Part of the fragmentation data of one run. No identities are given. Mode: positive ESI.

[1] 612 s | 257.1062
128.0613 47
129.0682 184
135.0434 225
141.0694 209
142.0775 401
143.0822 128
145.0650 58
154.0772 96
155.0496 999
156.0550 154
156.0884 71
168.0953 58
169.0679 113
169.0977 182
170.0719 118
171.0755 55
183.1187 67
239.1051 70

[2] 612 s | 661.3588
257.1166 460
258.1213 87
313.1797 999
314.1828 231
315.1835 25

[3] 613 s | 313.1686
142.0779 172
143.0866 150
145.1004 115
155.0487 401
155.0836 161
157.1002 150
169.0656 208
169.1000 119
170.0739 154
171.0804 109
181.1030 78
183.1159 270
198.1407 78
211.1141 156
243.1370 209
257.1173 999
258.1214 179
271.1344 132

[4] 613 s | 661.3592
257.1162 469
258.1206 73
313.1789 999
314.1824 196

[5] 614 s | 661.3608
257.1172 456
258.1198 65
313.1790 999
314.1840 183

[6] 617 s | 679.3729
206.2451 25
215.1849 25
257.1157 999
258.1229 211
259.1194 27
275.1193 35
276.1120 27
295.1672 28
313.1792 931
314.1826 169
315.1893 40
315.2430 27
331.1937 66
518.3085 29
625.3657 57

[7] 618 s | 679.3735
112.1314 23
239.1039 22
257.1163 856
258.1246 164
258.1892 30
259.1181 31
295.1701 45
313.1791 999
313.3286 24
314.1831 261
315.1815 28
331.1939 54
383.2259 22
573.2967 24
625.3574 57
626.3450 24
643.3593 61
644.3972 30

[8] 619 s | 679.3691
203.0678 26
239.1153 36
257.1182 999
258.1199 145
259.1235 47
295.1619 32
313.1796 930
313.3628 34
314.1822 265
315.1890 46
331.1814 91
607.3380 24
608.3194 27
625.3417 69
626.3500 32
643.3545 50
643.4672 41
661.3657 48

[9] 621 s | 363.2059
69.0712 447
81.0689 749
95.0850 773
109.1008 904
117.0695 877
129.0696 999
131.0845 543
143.0860 494
145.1000 469
161.0593 951
173.0586 610
183.1166 647
203.0692 604
229.1214 548
239.1799 753
267.1747 499
285.1838 504
295.1711 591

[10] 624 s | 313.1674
81.0695 123
142.0767 189
143.0820 202
145.0984 125
155.0476 446
155.0829 223
157.0981 195
169.0647 203
169.0977 165
170.0719 158
181.1001 120
183.1164 226
198.1395 128
211.1097 123
243.1370 114
257.1180 999
258.1217 138
271.1294 163

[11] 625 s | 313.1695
69.0689 125
131.0813 111
142.0792 143
143.0866 281
145.1013 116
155.0468 461
155.0841 197
157.0986 224
169.0629 249
169.1028 157
170.0740 226
181.1032 163
183.1169 334
211.1096 230
243.1387 118
257.1166 999
258.1222 331
271.1341 206

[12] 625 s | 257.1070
91.0554 100
128.0656 96
129.0679 205
135.0453 158
141.0684 223
142.0774 463
143.0835 131
153.0683 61
154.0783 113
155.0493 999
156.0547 116
159.0882 62
169.0668 70
169.1024 164
170.0753 168
171.0845 64
183.1197 88
239.1050 67

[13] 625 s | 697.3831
215.1126 30
216.0953 23
221.0778 23
241.1161 21
257.1189 839
258.1210 145
285.2043 28
295.1724 23
301.2036 23
313.1802 999
314.1813 207
315.1869 32
331.1936 53
625.3484 27
626.3465 28
643.3599 34

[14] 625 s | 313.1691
95.0856 91
129.0692 83
131.0838 82
142.0774 170
143.0841 177
155.0486 326
155.0861 158
157.0978 164
169.0639 215
169.1006 161
170.0728 172
183.1165 215
211.1142 144
226.1343 111
243.1386 94
257.1155 999
258.1231 135
271.1308 140

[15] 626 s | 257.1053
91.0568 57
128.0628 72
129.0682 128
135.0425 145
141.0698 192
142.0768 396
143.0826 88
145.0645 82
154.0768 100
155.0482 999
156.0529 130
168.0927 59
169.0649 83
169.1011 160
170.0720 175
171.0794 67
183.1172 67
239.1054 56

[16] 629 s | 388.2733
81.0685 173
107.0454 385
114.0535 165
116.0734 371
121.0663 167
128.0658 145
131.0760 184
154.0837 170
161.0958 321
162.1246 153
258.9346 145
287.0258 145
342.2747 223
358.0749 298
361.0502 650
370.3024 181
375.0739 254
376.0822 999

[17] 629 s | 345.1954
69.0708 544
81.0698 630
95.0857 419
109.1020 692
117.0700 580
129.0697 817
131.0841 480
143.0841 470
145.1028 357
149.0602 532
183.1169 999
211.1112 473
229.1228 646
239.1782 750
243.1380 374
267.1731 366
271.1336 348
285.1852 374

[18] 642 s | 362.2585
83.0458 123
102.0559 191
107.0839 151
123.1207 119
133.1030 151
143.0875 144
189.0890 132
237.0854 176
239.1779 172
255.1013 237
269.1100 136
285.2508 123
295.2303 157
304.2277 549
316.2631 999
317.2677 224
343.1864 170
344.2478 134

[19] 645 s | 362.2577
69.0683 114
102.0535 192
109.1097 142
117.0693 114
161.0627 110
161.1061 108
171.1144 110
179.0373 118
189.0939 112
283.2409 125
304.2248 519
305.2327 112
306.2807 121
316.2612 999
316.3517 146
317.2611 340

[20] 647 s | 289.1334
67.0524 369
67.0725 87
69.0687 75
85.0643 528
107.0485 146
117.0735 104
128.0610 111
129.0741 143
131.0485 999
132.0657 71
133.0617 61
143.0848 88
159.0954 59
183.1163 137
204.0807 189
205.0877 235
206.0816 79
271.1350 186

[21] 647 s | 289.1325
67.0537 211
85.0644 519
105.0701 66
107.0480 123
117.0692 47
129.0737 91
131.0485 999
132.0544 68
135.0467 65
141.0734 49
144.0815 56
145.0603 58
151.0800 49
155.0829 67
173.0580 84
204.0793 171
205.0873 257
271.1293 148

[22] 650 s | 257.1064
117.0710 140
129.0688 209
131.0866 126
135.0440 226
141.0710 195
142.0772 439
143.0869 177
154.0773 119
155.0489 999
156.0558 110
156.0871 110
157.0676 106
169.0977 235
170.0740 117
171.0867 92
183.1160 122
185.1244 92
239.1295 90

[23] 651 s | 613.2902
85.0645 71
271.1324 185
272.1376 32
289.1438 999
290.1465 218

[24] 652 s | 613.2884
85.0639 60
253.1265 20
271.1326 175
272.1377 24
289.1419 999
290.1458 189
307.1492 22

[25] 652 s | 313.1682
81.0688 128
117.0706 137
142.0732 140
143.0861 253
145.1022 135
155.0487 324
155.0846 242
157.1019 221
169.0609 160
170.0750 332
171.0795 145
183.1182 331
211.1148 141
254.0597 133
257.1165 999
271.1371 179
282.0504 507
300.0807 321

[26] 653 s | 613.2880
85.0648 74
191.0661 22
253.1293 24
271.1347 168
272.1304 51
289.1446 999
290.1453 199
291.1532 24

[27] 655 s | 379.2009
91.0550 239
95.0870 238
105.0708 260
109.1001 514
117.0702 724
129.0697 999
131.0853 405
135.0472 280
143.0856 373
145.1012 297
149.0621 291
161.0603 330
173.0594 489
183.1160 350
197.1317 299
229.1202 260
239.1778 487
285.1792 360

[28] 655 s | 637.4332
81.0685 74
95.0852 121
99.0444 83
109.1022 100
123.1169 88
159.1189 71
161.1319 83
173.1315 57
191.1026 47
199.1460 88
233.1544 106
245.1519 167
255.2098 426
256.2115 87
265.1974 55
283.2017 203
301.2155 999
302.2226 149

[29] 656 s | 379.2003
91.0542 381
95.0846 381
105.0708 357
117.0697 624
129.0700 999
131.0853 393
141.0695 307
143.0844 407
149.0582 290
155.0860 314
161.0579 443
171.1142 328
173.0597 372
183.1139 383
185.1282 305
203.1047 330
215.1022 270
239.1787 488

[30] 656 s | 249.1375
57.0705 110
79.0503 40
83.0486 100
85.0649 999
86.0681 59
95.0120 994
96.0155 44
105.0716 70
119.0882 46
147.0796 108
165.0898 293
230.9773 44

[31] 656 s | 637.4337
81.0682 57
95.0865 89
99.0426 61
109.1018 92
123.1193 82
143.0898 66
159.1163 116
161.1298 94
173.1373 62
199.1467 93
233.1532 121
245.1563 164
255.2094 525
256.2119 85
265.1930 89
283.2052 250
301.2162 999
302.2175 250

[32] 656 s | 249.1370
57.0702 80
81.0686 23
83.0480 98
85.0649 999
86.0682 92
93.0767 22
95.0120 985
95.0852 26
96.0173 68
105.0735 24
119.0925 23
137.0994 47
147.0808 61
148.1056 23
165.0905 317

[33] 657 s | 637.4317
95.0868 119
109.1006 84
159.1156 82
161.1306 164
173.1331 94
179.1070 98
189.0926 93
191.1103 89
199.1459 130
219.1378 89
233.1527 143
245.1522 122
255.2092 535
256.2118 128
265.1907 100
283.2056 168
301.2172 999
302.2200 191

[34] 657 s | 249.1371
57.0716 86
83.0478 68
85.0644 999
86.0665 46
93.0659 20
95.0127 773
95.0854 29
96.0157 37
119.0803 26
137.0945 27
147.0820 76
148.0813 21
165.0918 250

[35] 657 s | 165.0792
67.0148 34
67.0523 70
77.0373 49
79.0522 80
83.0467 52
91.0542 179
92.0565 32
95.0123 999
95.0929 49
96.0136 50
105.0444 33
105.0717 70
115.0634 41
119.0816 122
147.0855 41

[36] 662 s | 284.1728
79.0535 89
81.0711 46
83.0479 106
85.0652 85
91.0517 44
107.0508 56
119.0841 100
121.0634 216
122.0658 71
125.0607 489
126.0639 53
133.1001 61
147.0814 150
149.0594 67
165.0921 80
167.0709 999
168.0747 96
183.1312 51

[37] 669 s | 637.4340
95.0842 85
109.1007 130
123.1164 96
143.0895 95
159.1124 97
161.1328 129
173.1331 83
179.1094 58
191.1017 61
199.1546 69
233.1575 98
245.1521 207
255.2114 411
256.2201 93
265.2020 78
283.2039 220
301.2174 999
302.2194 186

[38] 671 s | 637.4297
95.0860 135
109.1033 112
123.1171 78
137.1442 83
145.1005 84
159.1175 124
161.1347 89
173.1338 88
179.1054 84
219.1436 95
233.1565 104
245.1584 174
255.2090 465
256.2125 76
265.1903 156
283.2090 173
301.2143 999
302.2192 237

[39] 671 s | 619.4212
105.0722 107
109.1039 144
121.0966 96
149.1319 119
159.1129 248
161.1340 412
163.1509 96
199.1501 220
233.1495 107
245.1549 235
249.1474 124
255.2141 820
256.2097 203
265.1933 168
283.2071 132
284.2003 107
301.2180 999
302.2155 204

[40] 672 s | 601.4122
107.0869 99
109.0996 205
147.1179 201
149.1304 135
159.1166 306
161.1318 999
162.1333 182
173.1305 106
191.1038 117
193.1184 96
199.1485 255
245.1541 251
255.2068 758
256.2183 185
265.1891 188
283.2066 458
301.2148 866
302.2195 183

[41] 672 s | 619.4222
95.0853 92
109.0983 113
143.0828 91
159.1210 206
161.1319 313
189.0892 82
191.1082 103
199.1515 120
245.1539 91
246.1649 80
249.1490 131
255.2109 322
256.2101 90
265.1903 97
267.1625 107
283.2019 273
301.2156 999
302.2210 233

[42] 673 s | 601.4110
81.0705 84
109.0994 148
147.1171 128
149.1310 106
159.1169 390
161.1333 870
162.1374 115
199.1485 182
209.1311 94
233.1495 107
245.1511 251
255.2096 694
256.2135 189
265.1965 204
283.2038 443
284.2070 104
301.2146 999
302.2199 216

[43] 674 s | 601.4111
95.0852 110
109.1022 107
147.1176 197
149.1324 85
159.1174 384
161.1324 898
162.1360 129
173.1318 85
191.1059 140
199.1486 163
219.1405 99
245.1524 253
255.2091 857
256.2118 146
265.1937 170
283.2038 465
301.2153 999
302.2162 206

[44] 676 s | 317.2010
69.0704 351
81.0699 278
83.0481 999
93.0698 358
95.0846 396
105.0683 309
107.0854 425
109.1008 281
119.0823 457
121.0646 293
121.0977 302
123.1160 237
133.0996 431
135.0798 255
135.1152 289
145.0975 220
147.0779 423
189.1627 247

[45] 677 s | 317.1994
69.0691 320
81.0675 312
83.0484 999
93.0712 254
95.0865 338
107.0854 419
119.0853 253
121.0652 379
121.1000 254
133.1008 557
135.1166 314
145.1025 256
147.0830 312
147.1182 318
159.1176 273
161.1314 318
175.1494 319
189.1626 304

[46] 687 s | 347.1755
69.0330 276
125.0953 603
135.0443 202
141.0679 123
149.0650 113
183.1195 110
185.0558 85
187.0723 83
201.0877 117
209.0960 99
225.1264 212
227.1050 282
293.1530 343
311.1628 999
312.1692 216
329.1738 516
330.1850 96
345.1044 159

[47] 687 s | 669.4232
81.0705 154
105.0690 182
119.0858 127
131.0849 255
143.0866 146
157.1026 183
159.1146 178
185.1296 150
187.1463 138
189.0933 152
213.1635 409
219.1355 124
245.1460 160
255.2081 353
259.1665 123
283.2080 161
301.2149 999
302.2225 144

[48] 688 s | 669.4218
81.0724 123
95.0849 209
121.0993 137
131.0867 137
143.0880 150
145.1034 243
157.1047 144
159.1156 146
173.1310 197
179.1076 136
189.0881 144
191.1100 148
199.1449 150
213.1623 378
255.2113 451
259.1709 123
301.2151 999
302.2211 215

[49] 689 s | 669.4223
81.0707 137
95.0860 156
105.0700 166
107.0842 126
131.0838 227
133.0987 101
143.0858 138
145.0992 178
159.1163 188
179.1053 184
187.1448 121
189.0891 182
213.1650 412
255.2114 454
259.1654 113
283.2066 130
301.2153 999
302.2162 183

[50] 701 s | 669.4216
81.0715 185
95.0854 239
109.0988 195
131.0840 382
133.1012 203
143.0877 246
145.1012 227
157.0989 236
159.1138 312
179.1068 323
185.1323 310
189.0907 214
213.1619 644
219.1375 194
255.2136 402
283.2043 254
301.2177 999
302.2173 347

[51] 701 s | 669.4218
81.0685 224
95.0857 202
131.0841 272
133.1004 128
143.0872 196
145.1013 265
157.1009 187
159.1151 206
173.1319 125
179.1044 191
185.1305 162
189.0940 136
191.1037 145
213.1631 518
255.2099 537
283.2016 185
301.2155 999
302.2206 230

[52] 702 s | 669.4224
95.0850 224
105.0692 136
109.0996 140
131.0856 309
133.1007 167
143.0857 219
145.1019 122
157.1006 143
179.1088 143
185.1303 194
189.0916 134
191.1083 123
213.1604 340
219.1380 131
255.2112 313
283.2101 138
301.2147 999
302.2211 194

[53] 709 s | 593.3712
81.0706 258
119.0876 89
143.0881 91
145.0999 115
151.0752 271
165.0869 116
173.1347 134
179.1047 92
203.1789 159
213.1640 747
214.1702 111
231.1754 275
241.1566 370
259.1710 999
260.1716 229
271.2040 139
299.2012 187
317.2149 160

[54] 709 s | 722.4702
81.0695 139
97.0623 168
131.0901 93
151.0755 100
159.1155 91
179.1070 122
199.1463 110
213.1657 513
241.1637 168
245.1600 93
255.2097 97
259.1700 537
283.2044 159
301.2169 999
302.2187 203
319.2277 194
335.2217 93
370.2564 597

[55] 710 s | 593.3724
81.0702 187
95.0839 96
151.0771 98
171.1206 90
173.1319 93
179.1065 88
185.1277 75
203.1758 75
213.1615 432
223.1489 73
231.1740 160
241.1603 206
253.1981 73
259.1682 999
260.1740 144
299.2013 162
301.2114 115
317.2132 119

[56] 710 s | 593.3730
81.0696 217
131.0856 88
151.0722 110
171.1188 84
185.1349 74
203.1783 78
213.1624 472
223.1487 73
231.1756 161
241.1574 233
242.1588 72
259.1682 999
260.1754 130
271.2021 82
277.1813 71
299.2056 97
301.2208 89
317.2057 77

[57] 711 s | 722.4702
81.0679 208
121.0993 87
131.0815 95
159.1191 118
161.1352 94
213.1609 391
214.1669 85
231.1739 87
241.1584 211
255.2130 177
259.1674 508
301.2145 999
302.2160 152
319.2258 280
335.2167 129
336.2625 94
370.2563 522
371.2634 119

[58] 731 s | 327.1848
95.0837 326
125.1169 309
142.0775 517
155.0478 999
155.0821 387
157.1025 969
169.0658 295
170.0695 326
183.1145 734
195.1141 239
195.1418 434
211.1088 474
225.1327 235
234.1376 287
239.1030 313
257.1563 261
271.1326 926
285.1416 517

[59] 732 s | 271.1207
128.0619 103
141.0732 136
142.0775 443
143.0838 174
149.0594 87
154.0843 98
155.0487 999
156.0530 160
168.0938 216
169.0621 155
169.1001 177
170.0742 139
183.1136 196
193.1003 100
196.0867 85
211.1134 90
212.1182 84
239.1013 194

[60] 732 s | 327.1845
129.0678 440
142.0778 351
143.0831 436
155.0509 517
155.0848 521
157.0979 459
169.0627 768
171.0799 366
182.1075 374
183.1160 663
210.1381 316
211.1124 999
226.1343 609
257.1469 324
271.1325 876
272.1321 355
285.1490 359
295.1665 443

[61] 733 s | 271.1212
129.0672 139
141.0677 219
142.0766 461
143.0835 145
149.0610 76
154.0770 164
155.0483 999
156.0520 201
157.0585 81
157.1046 86
168.0938 135
169.0662 203
169.1004 248
170.0757 107
183.1180 217
187.0686 84
211.1089 147
239.1042 159

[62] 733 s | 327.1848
95.0860 233
142.0801 241
143.0826 212
155.0493 485
155.0850 334
156.0495 185
157.1006 212
169.0641 174
170.0721 260
183.1209 363
200.1162 176
211.1139 262
225.1546 227
239.1469 199
271.1295 999
272.1336 193
285.1467 371
295.1635 390

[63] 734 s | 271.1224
71.0517 83
128.0600 84
141.0732 189
142.0744 553
143.0843 229
149.0568 97
154.0777 72
155.0514 999
156.0514 160
157.0682 105
167.0838 78
168.0988 134
169.0676 176
169.0994 208
171.0751 103
183.1160 141
211.1118 96
239.1065 195

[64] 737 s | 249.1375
79.0545 59
83.0483 999
84.0504 71
85.0614 149
105.0662 90
107.1061 61
121.1034 133
191.1525 52

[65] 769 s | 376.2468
209.1227 386
209.2028 121
210.1361 170
219.1131 140
275.1744 208
292.2024 623
293.1874 738
294.1833 142
302.1840 999
303.1855 402
358.2438 187

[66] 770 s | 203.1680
67.0521 296
79.0531 165
81.0693 559
91.0533 327
93.0704 428
95.0848 999
105.0687 959
107.0851 537
109.0992 645
117.0770 103
119.0849 478
121.0987 147
123.1174 199
133.1013 340
134.1030 100
135.1156 84
147.1164 246
161.1343 201

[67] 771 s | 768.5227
376.2552 999
377.2651 289
393.2853 926
394.2874 219
395.2867 37

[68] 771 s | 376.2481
126.0503 40
209.1282 368
210.1208 56
218.1264 110
219.1169 40
275.1744 145
275.2883 41
292.2003 748
293.1900 599
294.1883 138
302.1860 999
303.1882 140
358.2458 157
359.2477 77

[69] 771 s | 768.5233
370.9706 26
372.6708 28
376.2573 999
376.4191 28
377.2595 341
378.2637 33
393.2837 840
394.2859 108
395.2742 28
565.9915 30

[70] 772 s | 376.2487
208.1440 52
209.1289 368
210.1115 64
218.1293 86
219.1142 60
274.1937 46
275.1726 135
275.2113 104
292.1993 741
293.1865 894
294.1905 120
302.1854 999
303.1895 265
358.2435 162
359.2349 80

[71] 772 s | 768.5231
376.2568 999
377.2643 180
378.2611 41
393.2854 745
394.2857 285
395.2736 38

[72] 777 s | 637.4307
109.0986 115
123.1164 146
131.0854 87
137.1323 105
143.0850 693
173.1342 244
185.1321 117
189.0889 368
199.1515 192
219.1361 140
233.1512 100
245.1516 260
255.2132 594
256.2100 151
265.1987 106
283.2081 184
301.2143 999
302.2157 237

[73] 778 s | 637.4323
109.1012 106
123.1163 121
131.0867 120
137.1335 184
143.0851 461
145.0970 99
157.0997 140
173.1305 209
175.0733 104
189.0920 328
199.1499 206
219.1369 135
245.1518 274
255.2113 634
256.2123 131
283.2043 267
301.2163 999
302.2180 230

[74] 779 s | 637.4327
95.0857 92
109.1015 98
137.1328 150
143.0853 440
145.1009 92
157.0997 110
159.1159 93
173.1310 214
175.0732 105
189.0899 377
199.1471 182
219.1393 109
245.1538 183
255.2096 690
256.2146 122
283.2062 221
301.2157 999
302.2198 221

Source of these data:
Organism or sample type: Eremophila tietkensii
Acquired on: micrOTOF-Q II
Preparation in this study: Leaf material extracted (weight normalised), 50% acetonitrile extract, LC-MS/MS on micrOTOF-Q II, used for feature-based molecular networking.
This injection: setting: eremean; material: leaf extract; phylogenetic clade: h11
Dataset: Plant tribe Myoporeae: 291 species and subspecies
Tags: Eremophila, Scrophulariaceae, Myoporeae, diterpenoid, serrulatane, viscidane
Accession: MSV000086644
